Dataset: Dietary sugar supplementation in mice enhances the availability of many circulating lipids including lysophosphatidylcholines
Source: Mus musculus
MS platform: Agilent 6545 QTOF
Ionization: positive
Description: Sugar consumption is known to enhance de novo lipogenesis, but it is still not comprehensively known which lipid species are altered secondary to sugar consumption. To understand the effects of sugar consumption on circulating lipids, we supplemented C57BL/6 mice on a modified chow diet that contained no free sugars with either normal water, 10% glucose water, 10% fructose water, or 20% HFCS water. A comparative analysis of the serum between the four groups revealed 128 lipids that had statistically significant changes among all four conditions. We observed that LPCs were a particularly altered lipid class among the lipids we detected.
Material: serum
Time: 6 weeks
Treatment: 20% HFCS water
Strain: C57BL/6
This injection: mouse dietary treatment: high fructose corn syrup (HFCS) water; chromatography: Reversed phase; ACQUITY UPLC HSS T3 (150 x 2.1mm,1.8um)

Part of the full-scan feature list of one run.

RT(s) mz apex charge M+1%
1086 775.7 3.3e2 - -
1087 802.6 5.9e2 - -
1087 369.4 3.9e2 - -
1087 500.4 2.9e2 - -
1087 696.5 1.1e3 1 37
1087 718.6 4.7e2 - -
1087 484.4 3.4e2 - -
1087 876.6 3.3e2 - -
1088 283.3 7.5e2 - -
1088 704.5 3.7e2 - -
1088 908.6 2.5e2 - -
1089 1109.7 6.1e2 1 84
1089 768.6 4.5e2 - -
1090 663.5 8.8e2 - -
1091 429.4 4.7e2 - -
1091 658.5 3.4e2 - -
1091 540.5 2.9e2 - -
1092 747.6 6.8e2 - -
1093 788.6 4.9e2 - -
1093 746.6 1.4e3 - -
1093 764.6 4.8e2 - -
1094 770.6 4.3e2 - -
1094 484.4 3.5e2 - -
1094 865.7 3.4e2 - -
1094 792.6 3.3e2 - -
1094 805.6 2.9e2 - -
1095 450.4 3.4e2 - -
1095 220.9 6.8e2 - -
1096 822.5 1.5e3 1 42
1096 801.6 6.6e2 - -
1096 822.6 3.5e2 - -
1097 672.4 2.7e2 - -
1097 783.6 2.7e2 - -
1098 639.5 7.2e2 - -
1098 686.6 4.2e2 - -
1099 559.5 1.8e3 - -
1099 800.6 1.2e3 - -
1099 838.6 8.2e2 - -
1099 634.5 3.5e2 - -
1099 539.5 3.7e2 - -
1100 581.6 5.4e2 - -
1100 702.5 5.0e2 - -
1100 902.6 4.4e2 - -
1100 860.6 3.1e2 - -
1100 919.6 2.7e2 - -
1100 839.6 6.8e2 - -
1100 640.6 4.0e2 - -
1101 575.5 4.5e2 - -
1101 724.5 2.6e2 - -
1102 242.9 5.5e2 - -
1102 1096.0 2.8e2 - -
1103 788.6 5.6e2 - -
1103 413.4 4.7e2 - -
1103 704.5 3.8e2 - -
1103 801.6 3.4e2 - -
1103 595.6 3.1e2 - -
1103 785.6 2.7e2 - -
1104 785.6 4.2e2 - -
1104 796.5 9.6e2 1 50
1104 839.7 4.1e2 - -
1105 264.9 4.7e2 - -
1105 759.6 3.4e2 - -
1105 572.4 4.6e2 - -
1105 864.5 4.2e2 - -
1107 764.6 3.0e2 - -
1108 762.6 1.6e3 - -
1108 784.6 7.3e2 - -
1108 159.0 4.5e2 - -
1109 763.6 9.6e2 - -
1109 663.5 7.8e2 1 45
1109 658.5 3.5e2 - -
1110 686.6 3.5e2 - -
1111 772.6 7.0e2 - -
1111 778.7 5.1e2 - -
1111 908.6 2.7e2 - -
1111 936.6 4.0e2 - -
1112 514.4 1.1e3 - -
1112 868.6 7.6e2 - -
1112 775.9 6.8e2 - -
1112 515.4 6.5e2 - -
1112 716.4 4.3e2 - -
1112 777.5 3.6e2 - -
1112 986.6 3.3e2 - -
1113 569.5 7.2e2 1 51
1113 1170.2 5.1e2 - -
1113 828.6 3.2e2 - -
1113 1159.3 2.8e2 - -
1113 529.5 1.7e3 1 41
1113 895.6 1.6e3 1 51
1113 1484.9 1.1e3 1 87
1113 1008.5 3.6e2 - -
1114 776.6 9.8e2 1 43
1114 946.6 5.8e2 - -
1114 798.5 4.3e2 - -
1114 833.7 1.4e3 1 55
1114 1506.9 1.3e3 1 76
1114 826.6 1.2e3 1 51
1114 728.6 6.8e2 - -
1114 1169.7 3.8e2 1 95
1114 846.7 2.4e2 - -
1115 776.4 9.2e2 1 45
1115 811.1 8.0e2 - -
1115 780.6 6.3e2 1 51
1115 869.6 4.6e2 - -
1115 776.9 4.0e2 - -
1115 684.6 1.1e3 1 51
1116 705.5 5.7e2 1 48
1116 729.6 4.2e2 - -
1116 484.4 3.8e2 - -
1116 785.7 5.4e2 - -
1118 778.7 3.7e2 - -
1118 783.6 3.4e2 - -
1118 1008.5 3.2e2 - -
1118 814.6 1.6e3 1 47
1118 283.3 7.7e2 1 32
1118 338.3 4.8e2 - -
1118 838.6 3.7e2 - -
1118 870.6 3.4e2 - -
1118 837.6 3.0e2 - -
1119 716.4 3.6e2 - -
1119 177.0 4.3e2 - -
1120 374.4 1.1e3 1 38
1121 429.4 4.2e2 - -
1122 264.9 3.2e2 - -
1123 761.6 3.8e2 - -
1124 580.4 4.4e2 - -
1124 748.5 3.3e2 - -
1124 730.6 7.0e2 1 60
1124 936.6 3.3e2 - -
1125 537.4 3.3e2 - -
1125 785.6 3.2e2 - -
1126 753.6 1.8e3 1 35
1126 804.6 1.4e3 1 71
1126 704.5 2.7e2 - -
1127 757.6 7.4e2 - -
1128 795.6 2.9e2 - -
1128 738.6 2.8e2 - -
1129 756.6 1.5e3 - -
1129 770.4 6.6e2 - -
1129 1441.1 3.4e2 1 108
1129 792.6 1.7e3 - -
1129 722.5 1.5e3 - -
1129 782.7 6.5e2 1 59
1129 758.6 2.4e2 - -
1130 702.4 1.7e3 - -
1130 607.4 7.2e2 1 55
1130 1363.9 1.5e3 1 93
1130 1325.9 8.0e2 1 85
1130 520.5 4.1e2 - -
1131 792.6 1.4e3 1 73
1131 723.5 5.2e2 - -
1131 743.4 3.7e2 - -
1131 703.4 7.5e2 - -
1131 944.7 4.9e2 1 78
1132 1366.9 2.8e2 - -
1134 660.5 6.6e2 - -
1134 748.5 2.6e2 - -
1134 532.5 3.4e2 - -
1135 616.5 4.1e2 - -
1135 761.6 2.9e2 - -
1135 1278.9 3.4e2 - -
1136 665.5 1.1e3 1 55
1136 808.7 6.5e2 1 62
1136 661.6 4.0e2 - -
1136 588.5 1.1e3 1 45
1136 566.5 5.7e2 - -
1136 548.5 4.6e2 - -
1136 846.6 3.0e2 - -
1137 616.5 9.4e2 - -
1137 799.7 4.5e2 - -
1137 610.2 3.8e2 - -
1137 787.6 2.4e2 - -
1138 830.6 1.7e3 1 55
1138 559.4 3.0e2 - -
1138 575.5 2.6e2 - -
1139 611.5 5.5e2 - -
1139 242.9 5.1e2 - -
1139 805.6 4.4e2 - -
1140 484.4 3.0e2 - -
1140 782.6 2.8e2 - -
1141 610.5 1.2e3 - -
1142 264.9 4.5e2 - -
1143 631.5 7.1e2 1 44
1143 220.9 5.2e2 - -
1144 848.7 3.3e2 - -
1144 844.7 5.8e2 1 51
1144 840.7 4.1e2 - -
1145 866.7 8.4e2 1 57
1145 572.4 4.4e2 - -
1147 484.4 3.2e2 - -
1147 779.8 1.1e3 1 46
1147 793.8 5.0e2 1 75
1147 849.6 4.1e2 - -
1147 369.4 3.9e2 - -
1147 284.3 3.4e2 - -
1148 831.6 3.5e2 - -
1148 892.5 3.2e2 - -
1148 780.6 3.0e2 - -
1148 826.6 1.7e3 1 55
1148 675.6 4.6e2 - -
